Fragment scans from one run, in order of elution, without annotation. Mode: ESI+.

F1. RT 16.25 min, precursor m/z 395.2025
Ion m/z,abundance
377.2090,0.20
375.2950,0.18
335.2763,0.17
323.2052,0.17
311.1728,0.10
297.2264,0.08
293.1976,0.09
282.1906,0.08
271.1468,0.10
270.1403,0.16
269.1407,0.88
268.1354,1.00
267.1407,0.28
255.1187,0.07
253.1402,0.10
251.0982,0.14
249.1089,0.07
241.1501,0.10
227.1324,0.09
215.1324,0.12
213.1118,0.08
211.1159,0.11
201.1362,0.11
199.0980,0.15
195.1073,0.08
173.0936,0.09
145.0916,0.07
134.1284,0.22

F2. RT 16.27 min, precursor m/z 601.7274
Ion m/z,abundance
583.5542,0.09
583.3157,0.09
557.3530,0.07
543.5306,0.18
542.3120,0.09
535.2656,0.11
533.4109,0.08
532.3816,0.07
515.3195,0.07
513.2057,0.09
477.3506,0.09
471.3458,0.09
467.1664,0.08
461.2125,0.09
460.3040,0.14
459.0501,0.08
435.3363,0.08
429.4316,0.07
420.2567,0.16
415.2177,0.16
403.2867,0.06
377.3571,0.08
350.2409,0.07
350.0865,0.07
349.2041,1.00
333.1586,0.12
320.2220,0.09
289.1350,0.11

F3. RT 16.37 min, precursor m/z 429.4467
Ion m/z,abundance
412.3860,0.04
411.2748,0.18
409.3499,0.06
402.2686,0.06
401.2825,0.26
395.3500,0.13
359.1732,0.05
345.1049,0.04
311.2449,0.09
309.2813,0.07
297.1378,0.05
269.1336,0.04
261.1946,0.04
260.9954,0.08
221.2190,0.04
219.0912,0.08
205.0457,0.16
201.0912,0.05
192.1156,0.04
191.0543,0.08
187.0977,0.04
176.9850,0.06
175.0465,0.08
173.1412,0.07
166.0694,0.08
165.0668,1.00
163.1017,0.20
149.0070,0.06

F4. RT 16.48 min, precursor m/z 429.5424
Ion m/z,abundance
423.0859,0.24
413.4690,0.19
412.2664,0.38
411.3687,1.00
410.3989,0.24
410.2050,0.43
401.2391,0.30
393.3520,0.19
367.2340,0.17
363.0186,0.32
362.8022,0.23
354.3320,0.21
343.1794,0.24
311.2492,0.75
309.1460,0.30
287.2711,0.23
272.0010,0.17
263.1587,0.26
261.0967,0.67
249.1682,0.21
235.1156,0.22
232.0529,0.22
226.8599,0.28
203.0910,0.18
199.0350,0.18
175.0706,0.20
165.0622,0.72
158.8342,0.25

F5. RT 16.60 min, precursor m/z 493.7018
Ion m/z,abundance
383.2361,0.03
382.2449,0.19
381.2377,1.00
270.1518,0.02
269.0546,0.13

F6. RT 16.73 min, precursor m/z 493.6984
Ion m/z,abundance
476.2719,0.03
475.3212,0.05
462.4218,0.06
461.3961,0.07
447.1839,0.02
443.4948,0.05
438.2656,0.03
423.2057,0.02
383.4117,0.02
382.2210,0.23
381.2423,1.00
363.3727,0.03
336.2094,0.03
335.3475,0.03
329.2787,0.02
309.1780,0.02
305.1215,0.03
287.0537,0.02
270.0789,0.03
269.1417,0.12
265.2276,0.03
256.0172,0.03
254.3030,0.02
243.1391,0.05
239.0930,0.03
211.2027,0.03
190.8984,0.03
180.0220,0.02

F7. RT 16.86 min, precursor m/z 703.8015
Ion m/z,abundance
693.4000,0.15
687.4810,0.32
685.4758,0.27
684.6723,0.44
657.3255,0.19
642.2730,0.22
636.3358,0.15
635.4562,0.21
631.3089,0.23
625.3348,0.16
609.6384,0.18
607.3030,0.17
589.8342,0.17
577.2417,0.24
570.2745,0.21
569.3402,1.00
563.4281,0.17
531.4855,0.26
531.2506,0.19
530.3717,0.18
490.4388,0.17
477.3323,0.22
471.0865,0.17
447.3358,0.24
434.2093,0.19
419.2734,0.37
419.0757,0.72
350.2051,0.41

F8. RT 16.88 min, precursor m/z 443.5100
Ion m/z,abundance
427.2416,0.19
426.3097,0.06
425.3064,0.11
424.3354,0.19
423.2657,0.14
422.4921,0.09
403.3101,0.08
403.0121,0.06
399.2544,0.18
397.1711,0.18
391.2719,0.06
382.2805,0.09
374.0257,0.08
367.2516,0.11
354.2379,0.10
346.1689,0.11
343.3187,0.08
317.1116,0.07
315.0966,0.05
269.2936,0.07
262.0136,0.08
261.0878,1.00
243.1197,0.09
204.0218,0.08
203.1156,0.08
148.1156,0.08
144.9593,0.07
135.1109,0.10

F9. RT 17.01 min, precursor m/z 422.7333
Ion m/z,abundance
405.1325,0.02
377.2706,0.04
365.2350,0.02
364.2778,0.02
352.1910,0.02
351.2939,0.07
350.2360,0.09
338.1863,0.05
337.2474,0.38
336.2338,1.00
322.2497,0.10
296.1999,0.04
195.0902,0.13
162.1320,0.03
148.0782,0.13
135.1678,0.02
134.1107,0.15

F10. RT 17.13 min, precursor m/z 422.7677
Ion m/z,abundance
405.2887,0.02
378.2318,0.03
377.1356,0.05
364.2354,0.02
351.2469,0.08
350.2681,0.09
338.2112,0.06
337.2710,0.30
336.2477,1.00
323.3080,0.04
322.2387,0.09
296.2092,0.03
239.0967,0.05
195.0692,0.17
149.0278,0.03
148.0622,0.10
134.0484,0.09

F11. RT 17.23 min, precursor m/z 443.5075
Ion m/z,abundance
427.3609,0.08
427.0958,0.11
426.2073,0.09
425.9424,0.05
425.2312,0.12
424.3847,0.08
417.2654,0.05
414.7744,0.06
412.2266,0.10
400.3345,0.08
399.1367,0.11
398.4429,0.09
398.0811,0.06
387.4305,0.07
367.3474,0.07
367.1297,0.08
365.0843,0.06
357.1807,0.10
331.0514,0.06
315.1166,0.17
308.8307,0.13
306.7270,0.06
271.0874,0.08
262.0742,0.11
261.1023,1.00
219.0179,0.07
185.0219,0.13
161.1051,0.06

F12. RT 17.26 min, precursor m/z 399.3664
Ion m/z,abundance
392.1180,0.33
382.3438,0.13
382.0699,0.13
381.4194,0.11
381.2393,0.21
380.2934,0.22
379.1949,0.18
365.1938,0.10
355.7094,0.09
351.1138,0.17
328.3268,0.13
327.3131,1.00
300.2334,0.17
299.0936,0.28
296.2322,0.10
284.2519,0.30
272.2631,0.11
271.0373,0.09
261.1156,0.10
259.1540,0.13
256.2267,0.20
251.1943,0.12
243.1955,0.14
217.9648,0.16
217.0357,0.87
216.0531,0.10
213.1402,0.14
151.1128,0.14

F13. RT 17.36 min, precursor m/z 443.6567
Ion m/z,abundance
427.2163,0.22
426.3063,0.26
425.4504,0.17
425.2943,0.89
424.2855,0.13
412.3939,0.10
411.3289,0.34
399.9284,0.10
399.2862,0.15
393.3636,0.25
384.3990,0.10
383.3268,0.13
383.0548,0.10
372.2814,0.16
371.3315,0.62
353.2456,0.12
342.4037,0.09
327.1157,0.13
308.7967,0.14
297.2094,0.10
287.0900,0.13
275.1586,0.14
262.0738,0.17
261.0303,1.00
220.9350,0.10
213.1068,0.10
203.1345,0.15
137.1776,0.10

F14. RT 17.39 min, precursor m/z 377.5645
Ion m/z,abundance
335.1321,0.14
331.1626,0.06
311.0760,0.13
308.7756,0.12
307.2337,0.15
306.1678,0.07
297.2676,0.11
294.1998,0.06
293.1510,1.00
292.1617,0.07
283.2656,0.12
279.1874,0.10
269.1666,0.07
265.2060,0.07
255.3046,0.07
253.1688,0.24
252.0546,0.07
251.1139,0.36
227.1899,0.12
225.2096,0.07
223.0935,0.07
213.1161,0.11
211.1344,0.06
209.1311,0.06
195.1082,0.24
183.1061,0.14
157.0443,0.12
155.0675,0.07

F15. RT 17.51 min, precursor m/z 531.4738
Ion m/z,abundance
515.1631,0.21
513.5687,0.17
512.2522,0.24
499.2800,0.25
495.1330,0.17
487.4348,0.13
483.1933,0.24
480.4594,0.13
471.1235,0.15
463.0569,0.13
443.3065,0.15
442.3627,0.15
376.2415,0.16
374.4593,0.14
362.8305,0.26
350.1451,0.56
349.1088,1.00
331.1943,0.17
308.1806,0.18
295.0887,0.18
261.1619,0.20
259.1302,0.13
247.2408,0.14
226.8734,0.22
223.0027,0.12
211.2093,0.12
195.1185,0.30
189.0530,0.12

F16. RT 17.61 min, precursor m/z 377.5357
Ion m/z,abundance
335.2214,0.09
311.1866,0.09
308.2015,0.05
307.1587,0.22
297.1960,0.13
294.1758,0.20
293.1827,1.00
283.2355,0.20
279.1368,0.08
269.1745,0.10
265.2026,0.06
254.1397,0.05
253.1620,0.22
252.1336,0.12
251.1649,0.43
239.1753,0.05
237.1690,0.06
227.1411,0.08
225.1284,0.07
223.0836,0.05
213.1404,0.08
211.0946,0.05
209.1234,0.07
199.1190,0.06
197.0488,0.08
195.0657,0.06
185.0843,0.06
183.1219,0.10

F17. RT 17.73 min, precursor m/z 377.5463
Ion m/z,abundance
335.2153,0.06
321.2607,0.07
311.1372,0.12
308.8170,0.04
308.1744,0.05
307.1816,0.20
297.2433,0.18
294.1640,0.18
293.1694,1.00
283.2636,0.15
279.2034,0.11
269.1458,0.06
267.2446,0.04
253.1376,0.20
252.1482,0.07
251.1355,0.35
237.0774,0.05
227.1417,0.14
223.1072,0.08
209.2004,0.04
200.1395,0.04
199.2068,0.06
197.1135,0.06
195.1100,0.06
187.1649,0.05
185.1003,0.05
183.0946,0.10
171.1553,0.04

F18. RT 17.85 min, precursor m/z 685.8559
Ion m/z,abundance
683.3394,0.21
668.6554,0.41
667.6033,0.40
666.6321,1.00
666.3889,0.30
665.9608,0.13
665.0399,0.14
655.3974,0.14
653.3580,0.21
652.3880,0.20
651.3591,0.32
649.4755,0.18
641.3826,0.21
640.3126,0.28
613.9608,0.16
609.2719,0.14
607.3728,0.13
597.3064,0.13
587.2219,0.15
586.4293,0.13
545.2661,0.21
517.3560,0.13
515.3848,0.23
514.3132,0.18
513.3987,0.13
485.2279,0.16
405.1474,0.16
273.0690,0.28

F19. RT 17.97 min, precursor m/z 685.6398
Ion m/z,abundance
683.4171,0.04
677.1381,0.07
668.5946,0.20
667.5947,0.54
666.6639,1.00
666.0897,0.12
665.4225,0.07
660.1633,0.04
658.4406,0.04
657.4242,0.05
651.3630,0.08
649.5427,0.07
643.1974,0.04
640.6219,0.07
640.3160,0.05
638.3718,0.07
611.2721,0.06
605.2748,0.07
593.4440,0.06
527.7438,0.06
515.3285,0.08
513.2499,0.04
407.3285,0.06
395.3901,0.04
370.1471,0.04
329.1414,0.04
301.2260,0.04
282.3504,0.04

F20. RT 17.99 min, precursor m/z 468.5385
Ion m/z,abundance
447.3281,0.44
440.3399,0.29
434.1889,0.30
433.7699,0.39
432.7967,0.55
419.2297,0.47
418.7298,0.47
413.3531,0.34
412.7689,0.30
412.2514,0.35
411.6877,0.33
405.7615,0.29
378.7409,0.26
377.1763,0.31
371.1621,0.25
363.6612,0.29
355.0450,0.29
341.0579,0.41
340.2261,0.34
339.1706,0.81
338.1389,0.41
337.1516,1.00
329.1956,0.26
328.2116,0.44
327.2098,0.62
313.1648,0.27
299.7396,0.36
299.2248,0.80

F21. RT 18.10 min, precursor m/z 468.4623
Ion m/z,abundance
451.2439,0.29
446.8203,0.29
434.2253,0.24
433.2855,0.44
432.3281,0.19
427.2876,0.23
426.2088,0.18
420.7706,0.23
420.2702,0.39
413.2007,0.19
411.3435,0.34
406.3423,0.29
392.1981,0.20
378.1920,0.19
373.4494,0.20
355.2129,0.23
340.1381,0.22
339.1506,1.00
337.2028,1.00
335.1652,0.21
328.1895,0.23
327.1565,0.21
326.1681,0.25
300.2262,0.43
299.6947,0.19
299.2188,0.40
284.2949,0.26
283.0699,0.19

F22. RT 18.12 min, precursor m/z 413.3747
Ion m/z,abundance
400.9661,0.08
396.3331,0.23
396.1077,0.08
395.3397,1.00
393.2830,0.17
388.7444,0.09
385.1622,0.07
384.2120,0.08
379.2888,0.18
343.3163,0.09
339.2876,0.07
311.1665,0.08
301.1859,0.14
299.1993,0.13
297.2363,0.12
285.0593,0.07
284.0656,0.09
283.1046,0.10
259.0751,0.08
255.1152,0.27
241.1429,0.15
229.1400,0.12
227.1579,0.17
217.0831,0.14
213.0367,0.13
190.9885,0.07
163.1934,0.09
154.9954,0.09

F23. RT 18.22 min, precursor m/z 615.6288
Ion m/z,abundance
599.4592,0.12
598.4489,0.53
597.4399,1.00
596.3939,0.07
545.3378,0.13
541.4060,0.16
531.3864,0.11
524.4364,0.07
523.4594,0.35
518.3119,0.09
517.3707,0.11
513.5879,0.07
506.3955,0.08
505.3674,0.24
503.4028,0.13
487.4104,0.07
477.2773,0.08
418.2939,0.07
401.2351,0.07
399.2488,0.07
365.2511,0.07
357.2483,0.07
343.1765,0.08
339.2541,0.11
337.2258,0.11
335.2575,0.17
213.1003,0.08
201.0761,0.08

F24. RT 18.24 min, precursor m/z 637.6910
Ion m/z,abundance
635.4803,0.16
627.3976,0.17
621.2975,0.30
620.6450,0.45
619.2067,0.19
618.5453,0.23
618.3409,0.33
617.2613,0.36
604.3942,0.18
601.2992,0.19
595.8023,0.19
594.9534,0.16
592.4210,0.32
591.9645,0.33
591.5153,0.20
590.5251,0.27
582.2023,0.17
553.2892,0.17
521.8356,0.18
484.7681,0.17
383.3852,0.18
360.2531,0.41
359.2278,1.00
358.2096,0.16
357.2324,0.53
337.2810,0.24
311.0884,0.17
301.0699,0.38

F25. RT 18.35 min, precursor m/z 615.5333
Ion m/z,abundance
599.5309,0.07
598.4973,0.34
597.4500,1.00
596.5875,0.07
596.1968,0.06
595.3486,0.07
594.1084,0.06
579.3915,0.08
543.4567,0.05
541.4399,0.16
539.9719,0.06
531.3408,0.08
524.4679,0.08
523.4693,0.34
505.4236,0.10
504.2928,0.07
503.3946,0.10
491.3613,0.11
425.3391,0.06
415.2447,0.06
411.3768,0.06
371.3801,0.06
343.2803,0.07
339.2828,0.09
337.2773,0.12
333.1480,0.07
325.2583,0.06
317.2238,0.07

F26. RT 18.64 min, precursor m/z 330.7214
Ion m/z,abundance
327.9667,0.15
314.1722,0.09
313.1755,1.00
312.1132,0.18
311.1528,0.74
309.9213,0.08
309.0186,0.08
308.7587,0.07
307.7952,0.13
305.9141,0.13
302.9880,0.12
295.1795,0.49
293.1199,0.33
286.8742,0.10
284.2607,0.11
282.0618,0.10
277.0772,0.10
258.2657,0.08
255.0822,0.16
251.0230,0.11
241.0204,0.08
235.0764,0.11
215.0135,0.08
201.0869,0.10
189.1424,0.17
187.1028,0.11
185.0456,0.14
173.1758,0.07

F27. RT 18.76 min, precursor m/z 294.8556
Ion m/z,abundance
292.9531,0.28
291.3529,0.19
290.2831,0.27
289.0356,0.20
288.2833,0.17
287.8458,0.20
277.8778,0.18
277.1357,0.69
276.1874,0.24
275.7819,0.40
275.0254,0.44
274.1578,0.18
272.8105,0.20
271.7383,0.78
270.7875,1.00
269.9694,0.72
267.8827,0.21
266.9411,0.15
263.0954,0.48
257.0007,0.29
249.0311,0.45
247.0251,0.20
222.9549,0.37
197.1466,0.15
194.9942,0.15
179.0876,0.45

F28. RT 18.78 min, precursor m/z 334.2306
Ion m/z,abundance
329.2122,0.17
328.1278,0.22
318.9758,0.18
316.9712,0.33
316.1491,0.64
314.2252,0.41
314.0409,1.00
310.1956,0.22
307.1640,0.25
306.8570,0.23
303.0915,0.61
296.2326,0.49
293.0367,0.17
290.0099,0.19
286.1945,0.25
281.0345,0.17
278.2095,0.29
264.9654,0.19
258.0485,0.22
255.0308,0.18
238.0299,0.29
236.9661,0.27
235.9865,0.23
234.9298,0.24
232.8706,0.17
211.9939,0.27
188.1374,0.18
160.0116,0.21

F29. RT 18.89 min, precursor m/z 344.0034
Ion m/z,abundance
341.7601,0.04
332.8073,0.03
331.1797,0.03
327.2587,0.03
327.0983,0.04
326.0774,0.10
325.1168,0.12
324.3234,0.03
316.9427,0.12
315.9570,0.03
314.0209,0.03
313.1807,0.03
310.0749,0.03
308.0961,0.04
300.9688,0.03
300.0338,0.04
299.2173,0.03
297.2617,0.03
297.0537,0.03
295.9303,0.04
284.0430,0.07
282.0220,0.03
255.1489,0.03
245.9043,0.04
244.9379,1.00
242.9322,0.07
240.2134,0.04
159.1782,0.04

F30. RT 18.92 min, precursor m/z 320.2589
Ion m/z,abundance
306.8031,0.06
302.9231,0.10
301.9562,0.06
301.2264,0.15
300.9991,0.12
299.1909,0.05
297.7423,0.19
295.7492,0.16
292.7927,0.06
291.7870,0.19
291.1240,0.12
290.1224,1.00
289.0844,0.05
288.1134,0.06
287.8706,0.06
272.1398,0.10
260.0691,0.05
251.2870,0.06
240.8344,0.07
237.1781,0.06
191.9867,0.08
189.8914,0.06
161.9726,0.28
158.0930,0.06
144.9905,0.06

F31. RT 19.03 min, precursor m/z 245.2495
Ion m/z,abundance
242.8975,0.07
238.2533,0.05
232.9594,0.06
229.9061,0.07
226.8658,0.05
225.0798,0.14
222.1946,0.09
219.7868,0.06
217.1032,0.33
203.1019,0.04
199.9586,0.04
198.9752,0.05
181.1418,0.06
172.9901,1.00
170.9742,0.08
133.9590,0.05
120.0795,0.41

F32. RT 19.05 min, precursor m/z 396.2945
Ion m/z,abundance
394.7660,0.19
394.3360,0.31
382.0696,0.22
378.1692,0.31
377.3091,0.42
376.2025,0.17
375.2662,0.15
374.7768,0.31
374.2948,0.29
372.8031,0.18
363.3531,0.21
351.0245,0.46
350.3752,0.17
350.0126,0.42
337.0556,0.17
336.2435,0.34
331.8343,0.14
310.9456,0.22
295.3031,0.16
274.0971,0.19
270.0544,0.18
269.1780,1.00
268.9282,0.31
268.1033,0.57
240.8918,0.19
211.9396,0.15
172.0531,0.23
134.1229,0.46

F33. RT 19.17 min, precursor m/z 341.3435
Ion m/z,abundance
325.8412,0.21
324.9965,0.31
323.1959,0.31
322.2838,0.27
314.2476,0.18
303.0847,0.19
294.0237,0.20
287.2104,0.21
285.2505,1.00
283.2847,0.53
268.8028,0.24
265.0999,0.29
249.1799,0.24
247.1673,0.36
243.2406,0.23
217.1134,0.46
193.0332,0.27
185.1157,0.30
164.8972,0.18
163.1156,0.50
153.0515,0.34
151.1131,0.18
149.0968,0.32
145.0532,0.33
137.1825,0.27
117.0253,0.29
111.0857,0.68
109.1395,0.57

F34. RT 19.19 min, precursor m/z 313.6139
Ion m/z,abundance
301.2094,0.12
296.2622,0.17
296.1116,0.27
295.2565,0.21
295.0562,0.58
293.9830,0.10
283.3032,0.10
270.3011,0.21
266.0844,0.15
258.1469,0.13
257.1880,1.00
253.0551,0.18
252.8352,0.14
249.1904,0.12
237.1782,0.11
227.0531,0.11
219.1319,0.12
191.1294,0.11
187.0614,0.19
167.1468,0.11
143.1156,0.14
137.1391,0.19
135.0467,0.13
125.1397,0.16
123.1144,0.35
111.0550,0.13
102.9517,0.29
101.0845,0.10

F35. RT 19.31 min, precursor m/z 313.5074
Ion m/z,abundance
296.9646,0.22
296.1287,0.19
295.2589,0.31
295.0821,0.60
292.9544,0.19
289.6968,0.20
288.7885,0.14
283.7365,0.17
281.0207,0.32
280.0244,0.24
278.0860,0.21
271.1475,0.12
263.0963,0.17
257.2363,1.00
254.1437,0.12
253.1866,0.36
240.8656,0.23
238.0609,0.18
221.0892,0.21
148.9926,0.13
145.0689,0.15
136.9592,0.16
123.1398,0.42
119.1416,0.15
111.1017,0.35
109.1235,0.23
108.8556,0.13
103.0415,0.12

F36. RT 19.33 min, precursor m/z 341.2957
Ion m/z,abundance
337.2019,0.20
324.9936,0.20
324.1483,0.28
323.1774,0.15
321.9023,0.19
321.1496,0.14
319.7813,0.13
318.8389,0.28
313.2090,0.14
304.1467,0.11
295.9283,0.15
294.9141,0.14
285.2215,0.50
283.3469,0.16
269.1818,0.20
265.1906,1.00
256.1007,0.10
253.0989,0.19
249.9975,0.11
243.0755,0.12
233.1778,0.15
227.0485,0.12
201.1140,0.16
154.8822,0.16
151.0627,0.22
149.0327,0.22
137.1032,0.45
109.1237,0.42

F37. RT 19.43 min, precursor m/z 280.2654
Ion m/z,abundance
261.1468,0.15
181.1359,0.03
180.0505,1.00
175.2096,0.32
153.8021,0.13
120.0535,0.17
108.0842,0.41

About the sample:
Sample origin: Fungi
Mass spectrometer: amaZon X
Study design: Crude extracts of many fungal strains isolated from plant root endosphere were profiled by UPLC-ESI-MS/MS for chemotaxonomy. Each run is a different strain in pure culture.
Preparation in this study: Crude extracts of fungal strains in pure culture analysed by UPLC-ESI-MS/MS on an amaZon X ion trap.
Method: UPLC-ESI-MS/MS, amaZon X
Material: crude extract of pure fungal culture
Setting: root endosphere isolate
Study: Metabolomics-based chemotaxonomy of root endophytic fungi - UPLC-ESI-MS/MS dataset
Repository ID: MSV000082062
